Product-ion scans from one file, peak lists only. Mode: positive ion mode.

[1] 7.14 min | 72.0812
[42.034,19] [42.166,3] [44.050,100] [44.218,3] [53.039,16] [55.054,26] [55.935,30] [56.048,16] [57.048,17] [57.058,65] [72.081,25]

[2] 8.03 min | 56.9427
[41.040,5] [56.942,100]

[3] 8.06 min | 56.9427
[41.027,4] [56.942,100]

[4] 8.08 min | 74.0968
[46.066,100] [46.484,3] [49.988,64] [56.935,10]

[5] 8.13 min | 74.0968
[44.048,52] [46.064,34] [49.988,76] [56.050,100] [56.090,4] [58.059,71] [59.037,48] [74.094,50]

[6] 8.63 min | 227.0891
[56.942,85] [57.942,21] [70.067,26] [81.001,24] [96.997,100] [97.970,56] [98.969,89] [110.988,88] [123.012,29] [123.031,36] [125.045,20] [153.019,21] [191.066,20] [227.091,22]

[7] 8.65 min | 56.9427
[41.039,32] [56.942,100]

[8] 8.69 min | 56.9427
[41.039,34] [42.035,14] [43.017,7] [56.942,100]

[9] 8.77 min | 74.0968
[40.987,24] [44.050,34] [46.065,100] [46.093,2] [49.987,47] [50.261,10] [55.934,23] [56.048,8] [56.936,21] [57.934,28] [74.097,72]

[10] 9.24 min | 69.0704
[41.039,100] [42.034,3] [53.040,8] [65.963,5]

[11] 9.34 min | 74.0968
[41.957,29] [42.040,4] [43.992,7] [45.058,15] [46.014,20] [46.028,20] [46.066,72] [46.085,3] [49.988,83] [50.016,3] [56.050,29] [56.934,22] [57.934,14] [74.096,100]

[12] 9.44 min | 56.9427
[41.027,25] [41.039,21] [56.943,100]

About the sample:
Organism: Homo sapiens
Instrument: 6545 Q-TOF LC/MS
This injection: dose: 20 uL injection
Title: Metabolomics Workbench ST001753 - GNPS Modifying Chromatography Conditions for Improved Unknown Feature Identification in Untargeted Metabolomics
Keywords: GNPS
